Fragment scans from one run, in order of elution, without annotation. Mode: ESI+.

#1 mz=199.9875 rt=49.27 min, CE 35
Very strong (> 60 %): [158.8907]
Weak (≤ 5 %): [97.0679 / 181.0759 / 182.1613]

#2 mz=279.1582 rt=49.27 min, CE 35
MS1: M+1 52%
Very strong (> 60 %): [204.8622]
Strong (25–60 %): [148.9808 / 261.0537]
Medium (5–25 %): [133.0729 / 166.8106 / 201.1776 / 204.2362 / 219.0928 / 221.0987 / 234.9493 / 262.2062]
Weak (≤ 5 %): [94.9283 / 96.8629 / 123.0632 / 160.9347 / 191.1321 / 192.9661 / 208.9373 / 232.9717 / 243.0894 / 249.1163 / 251.1110]

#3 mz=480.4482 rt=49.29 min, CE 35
Very strong (> 60 %): [393.4258 / 416.6959 / 444.4184]
Strong (25–60 %): [150.9682 / 281.0634 / 363.3317 / 370.9985 / 406.6901 / 426.4594 / 436.4296 / 445.0611 / 461.7592 / 463.5681 / 471.4564]
Medium (5–25 %): [158.9598 / 218.1623 / 238.0542 / 288.3275 / 301.3224 / 368.9782 / 434.3793 / 435.4594]

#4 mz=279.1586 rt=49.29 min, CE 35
Very strong (> 60 %): [204.7794]
Strong (25–60 %): [148.9631 / 261.1626]
Medium (5–25 %): [166.9075 / 201.2154 / 210.8431 / 220.9970 / 232.9976 / 235.0087 / 243.2987]
Weak (≤ 5 %): [95.0492 / 96.9836 / 121.0489 / 122.9513 / 135.0166 / 139.1321 / 165.0827 / 207.0673 / 219.1214 / 223.1989 / 236.8791 / 238.0041]

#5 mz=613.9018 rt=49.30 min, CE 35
Very strong (> 60 %): [570.7000 / 591.8049]
Strong (25–60 %): [329.2009 / 357.0767 / 458.4649 / 537.5414 / 550.6740 / 551.8273 / 555.1368 / 558.9667 / 561.4625 / 568.0778 / 579.1752 / 597.4548]
Medium (5–25 %): [357.9818 / 445.9617 / 456.5165 / 467.8135 / 525.9790 / 595.9824]

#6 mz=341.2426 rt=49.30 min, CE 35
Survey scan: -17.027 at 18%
Very strong (> 60 %): [323.1190]
Medium (5–25 %): [154.0667 / 171.0685 / 305.2513 / 324.2279]
Weak (≤ 5 %): [153.0871 / 170.0571 / 188.0707 / 306.1768]

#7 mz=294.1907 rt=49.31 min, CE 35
Very strong (> 60 %): [249.1469]
Medium (5–25 %): [122.9988 / 252.9804 / 276.1168 / 277.0800]
Weak (≤ 5 %): [101.0302 / 114.9739 / 180.8223 / 230.8300 / 234.9320 / 258.1876 / 259.0169]

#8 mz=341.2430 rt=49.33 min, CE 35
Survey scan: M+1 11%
Very strong (> 60 %): [323.2039]
Strong (25–60 %): [171.0245]
Medium (5–25 %): [154.0116 / 305.1839 / 324.1746]
Weak (≤ 5 %): [170.0204 / 187.9917 / 306.1992]

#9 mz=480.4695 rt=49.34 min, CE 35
Very strong (> 60 %): [281.1224 / 351.7914 / 423.3052 / 438.7883 / 445.2843 / 462.2628]
Strong (25–60 %): [331.4083 / 363.2920 / 367.2118 / 385.4543 / 437.1831 / 456.6741 / 463.1954 / 471.8371]
Medium (5–25 %): [169.1327 / 185.9991 / 267.1832 / 318.0376 / 323.0700 / 341.3518 / 416.8949 / 440.1770]

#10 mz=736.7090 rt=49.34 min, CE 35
Very strong (> 60 %): [243.1357 / 453.1460 / 621.2049 / 683.2307]
Strong (25–60 %): [610.4153 / 675.3130 / 718.4442]

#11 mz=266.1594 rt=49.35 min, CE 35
Very strong (> 60 %): [249.0818]
Strong (25–60 %): [248.0276]
Medium (5–25 %): [97.0730 / 207.0748 / 224.7407 / 250.9289]
Weak (≤ 5 %): [92.9823 / 108.9450 / 110.9346 / 121.0641 / 188.1525 / 192.0927 / 213.0611 / 222.1652 / 230.2491 / 230.8729 / 238.1510 / 250.2507]

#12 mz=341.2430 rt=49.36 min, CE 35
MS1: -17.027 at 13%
Very strong (> 60 %): [323.1981]
Strong (25–60 %): [171.0718]
Medium (5–25 %): [154.0525 / 305.2949 / 324.1462]
Weak (≤ 5 %): [170.1451 / 188.0568 / 306.3585]

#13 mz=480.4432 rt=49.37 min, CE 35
Very strong (> 60 %): [462.1433]
Strong (25–60 %): [417.1007 / 434.9101 / 463.1910]
Medium (5–25 %): [140.0261 / 140.9325 / 173.0930 / 180.0106 / 180.8930 / 211.0746 / 216.1461 / 349.3977 / 350.1984 / 366.8696 / 373.2153 / 388.9914 / 408.2874 / 422.1255 / 438.8780 / 440.9714 / 444.8557 / 471.0911]

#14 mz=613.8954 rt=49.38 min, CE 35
Very strong (> 60 %): [364.9606 / 581.1092]
Strong (25–60 %): [307.2700 / 570.1023 / 591.3942 / 595.6852]
Medium (5–25 %): [200.1295 / 318.9216 / 444.0865 / 452.4957 / 483.2352 / 572.6536]

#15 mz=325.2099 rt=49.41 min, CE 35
Very strong (> 60 %): [269.2035]
Strong (25–60 %): [268.1924]
Medium (5–25 %): [278.8403 / 307.2224]
Weak (≤ 5 %): [213.0723 / 267.1346]

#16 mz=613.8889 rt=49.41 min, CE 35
Very strong (> 60 %): [554.2917 / 597.2971]
Strong (25–60 %): [413.3930 / 471.4928 / 586.3038 / 595.3076]
Medium (5–25 %): [552.2761]

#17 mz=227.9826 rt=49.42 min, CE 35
Very strong (> 60 %): [186.8723]
Medium (5–25 %): [209.0161 / 210.2077]
Weak (≤ 5 %): [169.1411 / 170.1771 / 191.0869]

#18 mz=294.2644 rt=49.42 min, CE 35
Very strong (> 60 %): [249.0675]
Strong (25–60 %): [276.9589]
Medium (5–25 %): [276.0006]
Weak (≤ 5 %): [98.9310 / 173.1209]

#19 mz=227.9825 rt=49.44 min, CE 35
Very strong (> 60 %): [186.8776]
Medium (5–25 %): [209.0146 / 210.0349]
Weak (≤ 5 %): [169.0034 / 193.1276 / 210.9604]

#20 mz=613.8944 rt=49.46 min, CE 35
Very strong (> 60 %): [567.4453 / 596.1451]
Strong (25–60 %): [355.1020 / 358.2881 / 570.7244 / 584.9120 / 595.2849]
Medium (5–25 %): [301.0612 / 337.2113 / 414.8619 / 469.1306 / 487.3177 / 508.5621]

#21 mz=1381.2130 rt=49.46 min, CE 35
Very strong (> 60 %): [1083.7078]

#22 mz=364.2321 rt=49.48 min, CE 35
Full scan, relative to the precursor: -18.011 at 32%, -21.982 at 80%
Very strong (> 60 %): [123.0273 / 169.0675 / 251.1577 / 346.0529 / 347.1420]
Strong (25–60 %): [124.9755 / 232.9446 / 300.8063 / 319.2056]
Medium (5–25 %): [108.9857 / 115.0086 / 139.0763 / 144.9561 / 241.2427 / 259.0023 / 261.0776 / 276.0314 / 279.2470 / 318.1312 / 320.3749 / 328.2397 / 329.0251]

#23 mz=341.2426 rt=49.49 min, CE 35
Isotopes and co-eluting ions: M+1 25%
Very strong (> 60 %): [324.1864]
Medium (5–25 %): [154.1113 / 155.0389 / 171.1427 / 172.1695 / 306.2517 / 325.1692]
Weak (≤ 5 %): [189.0641 / 297.1129 / 307.2636]

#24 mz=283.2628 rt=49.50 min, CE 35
Very strong (> 60 %): [265.2420]
Medium (5–25 %): [93.0594 / 94.9591 / 109.0299 / 121.0878 / 135.0368 / 149.1775 / 163.1289 / 225.0870 / 247.2707]
Weak (≤ 5 %): [97.0791 / 107.0760 / 123.1163 / 137.0044 / 151.1432 / 191.1362 / 195.0963 / 212.9414 / 237.1174 / 240.9362 / 267.1463 / 268.2131]

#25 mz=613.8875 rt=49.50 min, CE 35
Very strong (> 60 %): [499.4268 / 567.2669 / 595.2829]
Strong (25–60 %): [351.3481 / 383.1096 / 443.4924 / 518.0302 / 532.7319 / 533.8957 / 555.2823 / 598.4652]
Medium (5–25 %): [357.0269 / 481.9397 / 540.1938 / 578.4203 / 595.8991]

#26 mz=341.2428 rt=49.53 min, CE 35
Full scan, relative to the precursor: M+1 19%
Very strong (> 60 %): [324.2004]
Medium (5–25 %): [154.1094 / 155.1093 / 171.0753 / 172.1974 / 297.1884 / 306.2451]
Weak (≤ 5 %): [170.1194 / 307.1426 / 325.2773]

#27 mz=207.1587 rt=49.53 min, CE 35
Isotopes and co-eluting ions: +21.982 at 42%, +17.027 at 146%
Very strong (> 60 %): [151.0345]
Strong (25–60 %): [133.0484 / 145.0525]
Medium (5–25 %): [88.9208 / 189.0634]
Weak (≤ 5 %): [123.1276]

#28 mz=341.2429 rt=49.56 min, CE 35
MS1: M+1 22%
Very strong (> 60 %): [324.1859]
Medium (5–25 %): [153.9986 / 155.0857 / 171.0583 / 172.1223 / 306.2643 / 325.2346]
Weak (≤ 5 %): [297.0931 / 300.8792 / 307.1561]

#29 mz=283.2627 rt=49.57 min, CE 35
Very strong (> 60 %): [265.1841]
Medium (5–25 %): [95.0302 / 109.0745 / 120.9888 / 123.0008 / 135.1081 / 149.0881 / 162.9828 / 191.2047 / 222.9490 / 237.0319 / 241.1646 / 247.2253 / 267.0826]
Weak (≤ 5 %): [106.9490 / 111.0450 / 151.0077 / 165.0903 / 169.0721 / 177.0906 / 182.9143 / 268.1335]

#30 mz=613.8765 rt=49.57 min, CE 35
Very strong (> 60 %): [527.3468 / 567.9709 / 596.0393]
Strong (25–60 %): [219.1699 / 282.0050 / 352.4319 / 426.2208 / 493.9970 / 554.8371 / 559.2542 / 577.6508]

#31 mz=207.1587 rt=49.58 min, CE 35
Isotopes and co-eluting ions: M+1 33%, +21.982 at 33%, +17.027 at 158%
Very strong (> 60 %): [151.0444]
Strong (25–60 %): [88.9756 / 133.0184 / 145.1253]
Medium (5–25 %): [189.0822]
Weak (≤ 5 %): [122.9481 / 179.0034]

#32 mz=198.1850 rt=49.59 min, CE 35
Very strong (> 60 %): [82.9540 / 97.0558 / 107.0318]
Strong (25–60 %): [68.9883 / 80.8977 / 92.9955 / 95.0199 / 100.0357 / 111.0977 / 114.0943 / 121.1003 / 128.1203 / 180.0969]
Medium (5–25 %): [67.0148 / 71.0125 / 72.0328 / 78.9895 / 86.0405 / 109.0068 / 124.9871 / 135.0844 / 163.1305]

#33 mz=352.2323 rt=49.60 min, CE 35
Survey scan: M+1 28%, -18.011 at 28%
Very strong (> 60 %): [334.1874]
Medium (5–25 %): [100.9074 / 113.0187 / 114.9080 / 123.0073 / 130.8760 / 155.0928 / 278.0688 / 279.0729 / 289.0099 / 294.1860 / 307.0903 / 317.1672 / 335.3015]
Weak (≤ 5 %): [110.9844 / 150.8870 / 179.2267 / 254.8712 / 302.3329 / 306.3130 / 310.9120 / 322.3380]

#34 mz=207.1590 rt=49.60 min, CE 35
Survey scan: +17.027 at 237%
Very strong (> 60 %): [150.9610]
Strong (25–60 %): [133.0257 / 145.0569]
Medium (5–25 %): [89.0118 / 189.0897]
Weak (≤ 5 %): [163.1025 / 164.9744 / 165.8908]

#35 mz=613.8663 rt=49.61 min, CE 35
Very strong (> 60 %): [369.4100 / 595.3874 / 596.8533]
Strong (25–60 %): [243.7724 / 353.3262 / 358.2561 / 570.5610 / 584.9078]
Medium (5–25 %): [397.1820 / 497.8344 / 571.9737 / 578.3109]

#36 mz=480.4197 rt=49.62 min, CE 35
Very strong (> 60 %): [463.1268]
Strong (25–60 %): [424.7885 / 426.8164 / 433.8232 / 438.8656 / 444.9848 / 463.9138]
Medium (5–25 %): [141.0294 / 154.9890 / 169.1044 / 177.0325 / 226.7518 / 295.6962 / 349.9596 / 358.7433 / 379.0169 / 399.2112 / 435.0276 / 436.3604 / 456.2296 / 462.1648 / 464.9794]

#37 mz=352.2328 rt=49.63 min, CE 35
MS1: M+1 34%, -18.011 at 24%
Very strong (> 60 %): [334.0886]
Strong (25–60 %): [288.7117 / 335.1880]
Medium (5–25 %): [109.1469 / 112.8627 / 123.1002 / 130.9660 / 141.0699 / 179.1545 / 232.0836 / 254.8871 / 268.1138 / 278.2563 / 282.2612 / 305.9450 / 306.8328 / 341.6772]
Weak (≤ 5 %): [101.0280 / 118.9792 / 154.9312 / 310.7309 / 316.9689]

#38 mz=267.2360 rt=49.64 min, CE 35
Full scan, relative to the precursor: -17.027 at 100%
Very strong (> 60 %): [249.1130]
Strong (25–60 %): [250.1419]
Medium (5–25 %): [80.9537 / 94.9740 / 109.0160 / 123.0209 / 127.1104 / 137.0285 / 138.9761 / 149.0718 / 163.0374 / 168.9619 / 178.9377 / 207.0866 / 209.1368 / 211.0790 / 221.0558 / 223.2639 / 231.1265 / 234.9379 / 239.1201 / 251.0507]

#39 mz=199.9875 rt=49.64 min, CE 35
Very strong (> 60 %): [158.8980]
Medium (5–25 %): [110.9846]
Weak (≤ 5 %): [69.9673 / 82.0706 / 82.9547 / 83.9361 / 97.0395 / 99.9617 / 108.0630 / 182.1042]

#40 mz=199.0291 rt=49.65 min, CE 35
Very strong (> 60 %): [82.9231 / 96.9339 / 157.9697]
Strong (25–60 %): [68.9208 / 81.0739 / 92.9729 / 94.9692 / 99.9693 / 106.9646 / 110.9580 / 114.0334 / 121.0644 / 128.0413 / 181.0818]
Medium (5–25 %): [66.9651 / 70.9464 / 72.0079 / 79.0401 / 85.9243 / 125.0173 / 139.0098 / 163.1898]

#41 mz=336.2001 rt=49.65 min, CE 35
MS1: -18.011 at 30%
Very strong (> 60 %): [318.3798]
Strong (25–60 %): [122.9145 / 168.9118 / 290.8243 / 317.7771 / 319.2409]
Medium (5–25 %): [100.9967 / 115.0030 / 143.0900 / 172.8699 / 215.1641 / 233.0468 / 242.7962 / 247.0041 / 251.1209 / 260.1720 / 272.9609 / 276.2861 / 289.8436 / 291.8212 / 301.3054 / 304.8374]

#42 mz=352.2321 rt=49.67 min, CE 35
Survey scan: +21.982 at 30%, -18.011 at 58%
Very strong (> 60 %): [334.1024]
Strong (25–60 %): [288.7065]
Medium (5–25 %): [101.0303 / 123.1214 / 130.9835 / 137.0000 / 148.8859 / 161.0398 / 215.0729 / 223.9721 / 253.8777 / 254.7307 / 293.1102 / 294.2766 / 306.2056 / 311.0114 / 316.1136 / 335.0920]
Weak (≤ 5 %): [113.0635 / 125.1292 / 278.0493 / 320.1801]

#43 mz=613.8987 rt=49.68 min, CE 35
Very strong (> 60 %): [595.9220]
Strong (25–60 %): [525.7879 / 567.4641]
Medium (5–25 %): [251.2686 / 355.0222 / 358.2532 / 413.2513 / 443.5378 / 455.0630 / 466.2892 / 524.9785 / 535.2200 / 550.7130 / 559.2535 / 568.0664 / 581.2607 / 599.7827 / 602.2534]

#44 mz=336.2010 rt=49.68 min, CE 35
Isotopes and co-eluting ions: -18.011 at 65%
Very strong (> 60 %): [318.2227 / 319.1268]
Strong (25–60 %): [123.0302 / 169.0103 / 200.8780 / 251.1476 / 290.7793]
Medium (5–25 %): [108.9613 / 115.0297 / 120.9170 / 139.1206 / 185.1810 / 208.8363 / 242.8020 / 249.1983 / 255.2527 / 260.7466 / 272.9803 / 285.3169 / 293.0474 / 294.9260 / 301.1880]

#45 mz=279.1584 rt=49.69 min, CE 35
Very strong (> 60 %): [149.0363 / 261.1894]
Strong (25–60 %): [221.1264]
Medium (5–25 %): [81.0239 / 92.9721 / 94.8576 / 100.9460 / 104.9765 / 122.8407 / 164.9992 / 197.1545 / 207.2011 / 219.1115 / 223.0653 / 232.7511 / 234.9269 / 237.2288 / 237.8492 / 243.2366]
Weak (≤ 5 %): [172.9138 / 175.0283 / 177.0963]

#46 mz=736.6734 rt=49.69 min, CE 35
Very strong (> 60 %): [692.5519 / 717.7720]
Strong (25–60 %): [645.8609 / 693.2850 / 719.4958]
Medium (5–25 %): [678.3073]

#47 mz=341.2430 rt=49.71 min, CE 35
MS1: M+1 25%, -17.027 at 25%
Very strong (> 60 %): [323.2226]
Strong (25–60 %): [171.1381]
Medium (5–25 %): [154.0045 / 305.2621]
Weak (≤ 5 %): [170.0232 / 188.0974 / 209.0341 / 235.0697 / 306.2511 / 324.3411]

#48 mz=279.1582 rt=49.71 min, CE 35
Very strong (> 60 %): [204.9994]
Strong (25–60 %): [149.0320]
Medium (5–25 %): [95.0187 / 166.8313 / 201.0765 / 219.0775 / 221.1768 / 235.0500 / 243.1881 / 261.2431]
Weak (≤ 5 %): [111.1028 / 133.0636 / 173.1130 / 175.1306 / 183.0882 / 187.1590 / 192.9544 / 202.9546 / 211.2534 / 233.0941 / 258.7739 / 262.9919]

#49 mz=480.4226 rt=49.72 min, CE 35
Very strong (> 60 %): [462.2243 / 463.1992]
Strong (25–60 %): [227.2518 / 300.3677 / 407.3447 / 422.9343 / 433.8430]
Medium (5–25 %): [148.9968 / 169.0986 / 193.1584 / 266.9120 / 278.0587 / 333.9844 / 335.3443 / 341.3836 / 381.2655 / 385.1432 / 404.3874 / 435.0671 / 444.8172 / 451.0142 / 458.3543]

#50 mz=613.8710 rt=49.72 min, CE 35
Very strong (> 60 %): [355.8849 / 357.2747 / 427.3533 / 488.0276 / 534.4251 / 542.4075 / 549.2997 / 595.8661]
Strong (25–60 %): [364.3314 / 481.4186 / 555.2830 / 567.3264 / 585.9180 / 594.7027 / 596.5251]

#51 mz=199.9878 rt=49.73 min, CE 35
Very strong (> 60 %): [158.8204]
Medium (5–25 %): [182.0820]
Weak (≤ 5 %): [82.9919 / 83.9960 / 97.0209 / 97.9881 / 108.0048 / 110.9596 / 182.9286]

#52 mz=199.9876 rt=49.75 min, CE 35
Very strong (> 60 %): [158.9086]
Weak (≤ 5 %): [82.8704 / 96.8846 / 110.8697 / 182.0471]

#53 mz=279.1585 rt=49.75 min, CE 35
Very strong (> 60 %): [204.9702]
Strong (25–60 %): [149.0102 / 261.2302]
Medium (5–25 %): [167.0110 / 192.9590 / 201.1621 / 203.2211 / 221.2275 / 222.9098]
Weak (≤ 5 %): [94.9199 / 150.9322 / 174.9219 / 191.1135 / 195.0558 / 209.1995 / 235.1102 / 237.1018 / 238.9794 / 252.9307 / 260.1930 / 263.1327 / 264.9450]

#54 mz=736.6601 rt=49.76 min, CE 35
Very strong (> 60 %): [692.6722 / 701.4348 / 718.8267]
Strong (25–60 %): [580.2996 / 663.3116 / 683.2615 / 691.7280]
Medium (5–25 %): [319.9089]

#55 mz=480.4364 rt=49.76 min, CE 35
Very strong (> 60 %): [140.8651 / 195.0656 / 346.0727 / 399.2065 / 444.9776 / 461.4821 / 462.8969]
Strong (25–60 %): [170.1477 / 177.0260 / 276.2589 / 318.2853 / 347.7534 / 361.1251 / 397.8094 / 406.3522 / 417.2449 / 418.0739 / 420.9550 / 426.9895 / 434.9814 / 440.0245 / 462.2227]

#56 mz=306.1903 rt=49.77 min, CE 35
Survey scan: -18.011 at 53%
Very strong (> 60 %): [243.1808 / 265.0269 / 288.3298 / 289.1421]
Medium (5–25 %): [97.0902 / 121.0428 / 125.0417 / 144.8730 / 152.8062 / 168.9428 / 171.0577 / 172.8170 / 186.9833 / 232.0044 / 252.9326 / 257.0226 / 260.0726 / 261.1248 / 263.1550 / 264.2174 / 271.1447 / 277.9623]

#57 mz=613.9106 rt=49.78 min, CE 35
Very strong (> 60 %): [538.2393 / 595.3241]
Strong (25–60 %): [273.2929 / 345.9619 / 415.8182 / 450.2990 / 508.0436 / 539.3270 / 569.0112 / 577.7435 / 596.0867]
Medium (5–25 %): [299.9100 / 357.0951 / 435.2288 / 455.2156 / 495.2985 / 521.4204 / 542.9898 / 612.0615]

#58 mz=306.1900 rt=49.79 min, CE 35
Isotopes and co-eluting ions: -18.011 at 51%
Very strong (> 60 %): [288.2174 / 288.9585]
Strong (25–60 %): [265.0150]
Medium (5–25 %): [98.9892 / 108.9858 / 169.1327 / 170.9339 / 243.1687 / 260.0650 / 261.0390 / 262.0632 / 264.2917 / 270.0700 / 270.9847 / 297.0294]
Weak (≤ 5 %): [93.0581 / 107.9908 / 115.0934 / 225.2189 / 257.3159 / 274.0617 / 282.8983]

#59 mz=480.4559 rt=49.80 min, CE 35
Very strong (> 60 %): [436.4803 / 462.6693]
Strong (25–60 %): [185.2245 / 203.0509 / 304.2931 / 349.2047 / 379.9052 / 423.3100 / 435.1260 / 463.5034]
Medium (5–25 %): [141.0179 / 192.0009 / 199.0051 / 231.9054 / 336.9941 / 350.9377 / 393.0741 / 438.9850 / 442.8896 / 450.9790 / 461.5529 / 477.7113]

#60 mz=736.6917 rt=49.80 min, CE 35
Very strong (> 60 %): [271.1042 / 641.3118]
Strong (25–60 %): [486.1505 / 644.0932 / 673.1451 / 690.9337]
Medium (5–25 %): [693.3702 / 695.0511 / 698.2299 / 700.2648]

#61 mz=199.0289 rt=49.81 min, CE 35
Very strong (> 60 %): [82.9980 / 94.9124 / 97.0037 / 107.0884 / 111.0356 / 121.1244 / 158.0079]
Strong (25–60 %): [68.9231 / 78.9255 / 80.9587 / 85.9591 / 92.9234 / 100.0782 / 114.0716 / 125.0781 / 128.0617 / 163.0931 / 181.1267]
Medium (5–25 %): [66.9991 / 72.0718 / 109.0865 / 138.9926]

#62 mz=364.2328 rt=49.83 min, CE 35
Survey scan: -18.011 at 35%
Very strong (> 60 %): [346.1020]
Strong (25–60 %): [114.8558 / 122.9304 / 169.1490 / 251.0737 / 283.2077 / 328.9584 / 347.0175]
Medium (5–25 %): [137.0473 / 143.1448 / 178.9358 / 200.9774 / 214.9612 / 285.0941 / 304.7922 / 317.9538 / 318.8612 / 320.2733 / 322.8416 / 328.2979 / 340.9810 / 349.8173]

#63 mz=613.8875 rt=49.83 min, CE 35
Very strong (> 60 %): [470.3146]
Strong (25–60 %): [357.0271 / 367.3129 / 425.2972 / 446.4585 / 553.9980 / 577.3629 / 594.8015 / 596.5881]
Medium (5–25 %): [588.5215]

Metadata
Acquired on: LTQ-FT (Thermo Fisher Scientific)
This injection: blank or medium control
Data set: LC-MS analysis of parsley
